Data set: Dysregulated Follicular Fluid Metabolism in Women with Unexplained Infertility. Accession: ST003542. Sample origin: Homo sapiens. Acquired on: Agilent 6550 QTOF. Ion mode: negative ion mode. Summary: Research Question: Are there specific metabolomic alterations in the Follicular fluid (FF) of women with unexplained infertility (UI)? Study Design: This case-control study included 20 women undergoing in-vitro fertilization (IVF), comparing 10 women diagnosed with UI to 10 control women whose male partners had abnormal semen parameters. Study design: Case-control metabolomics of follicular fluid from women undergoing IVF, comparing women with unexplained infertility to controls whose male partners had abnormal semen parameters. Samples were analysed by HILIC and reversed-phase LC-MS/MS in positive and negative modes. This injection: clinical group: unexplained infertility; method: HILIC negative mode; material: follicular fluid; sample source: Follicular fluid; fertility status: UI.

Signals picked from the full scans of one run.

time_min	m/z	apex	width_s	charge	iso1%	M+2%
0.25	370.1227	8.5e2	12	-	-	-
0.26	561.0038	8.7e2	19	-	-	-
0.26	398.1560	7.3e2	19	-	-	-
0.26	952.0346	6.4e2	14	-	-	-
0.26	848.0260	6.0e2	11	-	-	-
0.28	977.0238	1.0e3	9	-	-	-
0.28	373.0939	8.2e2	10	-	-	-
0.28	964.0415	7.3e2	18	-	-	-
0.36	959.0275	9.1e2	15	-	-	-
0.36	818.0225	7.1e2	14	-	-	-
0.36	573.0062	7.0e2	13	-	-	-
0.39	251.0333	1.1e3	35	-	-	-
0.39	773.0098	8.6e2	13	-	-	-
0.39	902.0252	7.7e2	30	-	-	-
0.39	940.0332	7.5e2	13	-	-	-
0.39	402.9943	6.7e2	11	-	-	-
0.39	924.0350	6.4e2	18	-	-	-
0.41	399.1131	7.9e2	33	-	-	-
0.41	974.0361	6.6e2	18	-	-	-
0.41	986.0278	6.4e2	11	-	-	-
0.41	513.0023	6.0e2	13	-	-	-
0.43	545.0040	8.4e2	14	-	-	-
0.43	503.0007	7.9e2	17	-	-	-
0.43	878.0328	7.6e2	12	-	-	-
0.43	950.0337	6.6e2	12	-	-	-
0.43	447.0012	6.4e2	16	-	-	-
0.43	115.9184	6.2e2	14	-	-	-
0.44	171.0129	1.2e3	51	-	-	-
0.44	555.0067	7.8e2	23	-	-	-
0.44	679.0085	7.4e2	9	-	-	-
0.44	121.0273	7.4e2	20	-	-	-
0.44	589.0131	7.3e2	15	-	-	-
0.44	784.0283	6.9e2	9	-	-	-
0.44	892.0296	6.8e2	20	-	-	-
0.44	768.0213	6.3e2	12	-	-	-
0.44	932.0289	6.0e2	17	-	-	-
0.44	666.0356	6.0e2	10	-	-	-
0.46	371.1006	1.4e3	11	-	-	-
0.46	170.9903	1.0e3	35	-	-	-
0.46	154.9447	8.2e2	15	-	-	-
0.46	825.0114	7.9e2	14	-	-	-
0.46	499.3585	7.4e2	18	-	-	-
0.46	864.0242	7.0e2	28	-	-	-
0.46	868.0349	6.6e2	16	-	-	-
0.46	338.2053	6.5e2	12	-	-	-
0.46	688.0135	5.9e2	11	-	-	-
0.48	372.0370	8.5e2	19	-	-	-
0.48	230.9869	8.1e2	14	-	-	-
0.48	709.0151	8.1e2	21	-	-	-
0.48	918.0351	7.5e2	22	-	-	-
0.48	466.3034	7.1e2	17	-	-	-
0.48	564.9954	6.9e2	15	-	-	-
0.48	537.0063	6.7e2	23	-	-	-
0.55	542.1991	1.0e3	25	-	-	-
0.55	875.0308	1.0e3	15	-	-	-
0.55	897.0322	9.4e2	30	-	-	-
0.55	689.0212	8.7e2	34	-	-	-
0.55	182.9873	7.1e2	11	-	-	-
0.55	928.0309	7.0e2	28	-	-	-
0.55	846.0361	6.9e2	10	-	-	-
0.55	904.0281	6.8e2	30	-	-	-
0.55	348.8641	6.8e2	14	-	-	-
0.57	442.1008	7.5e2	23	-	-	-
0.57	373.0911	7.3e2	11	-	-	-
0.57	594.9987	7.1e2	12	-	-	-
0.57	814.0271	6.7e2	20	-	-	-
0.57	385.0983	6.5e2	23	-	-	-
0.57	760.0231	5.6e2	19	-	-	-
0.61	125.8971	9.2e2	38	-	-	-
0.61	126.0282	8.9e2	22	-	-	-
0.61	804.0266	7.5e2	19	-	-	-
0.61	584.9975	7.2e2	13	-	-	-
0.61	916.0337	7.1e2	6	-	-	-
0.61	563.0068	6.6e2	14	-	-	-
0.61	340.9878	6.1e2	12	-	-	-
0.61	826.0268	5.7e2	17	-	-	-
0.63	371.1061	1.3e3	12	-	-	-
0.63	739.0206	9.6e2	50	-	-	-
0.63	815.0166	9.3e2	20	-	-	-
0.63	872.0296	8.6e2	37	-	-	-
0.63	204.9871	8.5e2	6	-	-	-
0.63	929.0203	8.0e2	18	-	-	-
0.63	603.0008	7.8e2	33	-	-	-
0.63	573.0115	7.0e2	20	-	-	-
0.63	609.0019	6.9e2	23	-	-	-
0.63	439.2779	6.6e2	26	-	-	-
0.64	127.0009	8.6e2	36	-	-	-
0.64	852.0268	8.4e2	12	-	-	-
0.64	775.0091	8.2e2	19	-	-	-
0.64	502.2051	7.5e2	16	-	-	-
0.64	559.0035	7.3e2	22	-	-	-
0.64	828.0293	6.7e2	19	-	-	-
0.64	601.0095	6.7e2	15	-	-	-
0.64	467.3057	6.5e2	35	-	-	-
0.64	471.2400	5.6e2	13	-	-	-
0.66	721.0143	8.6e2	22	-	-	-
0.66	711.0047	8.1e2	35	-	-	-
0.66	958.0362	7.8e2	28	-	-	-
0.66	663.0042	7.5e2	19	-	-	-
0.66	854.0284	7.3e2	32	-	-	-
0.66	922.0302	7.1e2	13	-	-	-
0.66	708.0140	6.3e2	12	-	-	-
0.66	492.9978	5.6e2	17	-	-	-
0.66	628.5540	5.6e2	23	-	-	-
0.68	859.0307	9.1e2	28	1	76	-
0.68	428.1223	6.5e2	8	-	-	-
0.74	639.0032	8.4e2	23	-	-	-
0.74	657.0041	8.3e2	24	-	-	-
0.74	914.0261	7.8e2	24	-	-	-
0.76	725.0156	9.4e2	24	-	-	-
0.76	607.0141	9.1e2	20	-	-	-
0.76	325.1004	9.0e2	11	-	-	-
0.76	996.0367	7.6e2	13	-	-	-
0.76	585.0075	7.4e2	18	-	-	-
0.76	195.8077	7.4e2	26	-	-	-
0.76	277.0477	7.2e2	14	-	-	-
0.76	146.9850	7.1e2	35	-	-	-
0.76	998.0429	7.1e2	28	-	-	-
0.76	398.1573	7.0e2	18	-	-	-
0.76	878.0318	6.2e2	11	-	-	-
0.76	808.0226	6.2e2	12	-	-	-
0.80	190.0114	7.8e2	11	-	-	-
0.80	912.0294	7.2e2	10	-	-	-
0.80	886.0293	6.9e2	13	-	-	-
0.80	578.9948	6.3e2	19	-	-	-
0.82	361.0978	1.1e3	27	-	-	-
0.82	875.0233	9.1e2	6	-	-	-
0.82	558.1949	7.8e2	20	-	-	-
0.82	765.0112	7.8e2	13	-	-	-
0.82	307.0424	7.5e2	16	-	-	-
0.82	261.0518	7.2e2	22	-	-	-
0.82	727.0091	7.1e2	11	-	-	-
0.82	466.3011	7.0e2	8	-	-	-
0.82	152.9903	6.9e2	13	-	-	-
0.82	417.0669	6.9e2	19	-	-	-
0.82	862.0223	6.4e2	37	-	-	-
0.82	992.0398	6.3e2	10	-	-	-
0.83	705.0015	8.7e2	18	-	-	-
0.83	372.1038	8.5e2	6	-	-	-
0.83	597.0104	7.3e2	14	-	-	-
0.83	561.0035	7.0e2	11	-	-	-
0.83	309.0472	6.3e2	7	-	-	-
0.83	984.0357	6.0e2	20	-	-	-
0.87	637.0131	8.3e2	24	-	-	-
0.87	884.0330	7.3e2	28	-	-	-
0.94	667.0181	8.0e2	35	-	-	-
0.94	735.4479	7.7e2	15	-	-	-
0.94	533.0089	7.5e2	13	-	-	-
0.94	613.0059	7.2e2	13	-	-	-
0.98	681.0128	1.0e3	30	-	-	-
0.98	687.0141	8.8e2	16	-	-	-
0.98	617.0101	8.1e2	23	-	-	-
1.19	988.0454	1.1e3	18	-	-	-
1.19	791.0142	1.1e3	45	-	-	-
1.19	709.0089	8.5e2	34	-	-	-
1.23	809.5547	1.4e3	24	-	-	-
1.30	447.3072	1.6e3	16	-	-	-
1.30	673.5080	1.6e3	20	-	-	-
1.38	894.4798	1.7e3	87	-	-	-
1.38	923.0315	1.6e3	68	-	-	-
1.38	977.0338	1.6e3	60	-	-	-
1.38	887.0294	1.5e3	127	-	-	-
1.38	739.0121	1.4e3	101	-	-	-
1.38	901.4932	1.4e3	24	-	-	-
1.38	970.0328	1.2e3	39	-	-	-
1.46	815.0218	1.5e3	69	-	-	-
1.46	707.0136	1.3e3	125	-	-	-
1.53	853.6349	1.5e3	17	-	-	-
1.53	689.0140	1.2e3	70	-	-	-
1.59	915.0263	1.7e3	189	-	-	-
1.59	819.0178	1.7e3	37	-	-	-
1.59	901.0219	1.6e3	182	-	-	-
1.59	669.0115	1.4e3	80	-	-	-
1.59	711.0179	1.3e3	38	-	-	-
1.59	745.0179	1.3e3	152	-	-	-
1.59	725.0153	1.2e3	76	-	-	-
1.59	657.0158	1.1e3	56	-	-	-
1.66	823.0226	1.7e3	106	-	-	-
1.66	869.0250	1.7e3	163	-	-	-
1.66	833.0173	1.7e3	182	-	-	-
1.66	795.0199	1.7e3	43	-	-	-
1.66	313.1641	1.6e3	28	-	-	-
1.66	825.0215	1.6e3	86	-	-	-
1.66	477.3834	1.6e3	34	-	-	-
1.66	807.0206	1.6e3	196	-	-	-
1.66	737.0178	1.5e3	70	-	-	-
1.66	771.0198	1.5e3	76	-	-	-
1.66	785.0254	1.5e3	44	-	-	-
1.66	705.0176	1.5e3	27	-	-	-
1.66	569.4695	1.4e3	24	-	-	-
1.66	729.0188	1.4e3	62	-	-	-
1.66	765.0178	1.4e3	182	-	-	-
1.66	697.0120	1.4e3	135	-	-	-
1.66	673.0123	1.3e3	72	-	-	-
1.66	681.0110	1.3e3	57	-	-	-
1.66	719.0153	1.3e3	68	-	-	-
1.66	759.0225	1.3e3	110	-	-	-
1.66	695.0111	1.2e3	149	-	-	-
1.75	698.9036	1.4e3	84	-	-	-
1.75	423.3395	1.2e3	28	-	-	-
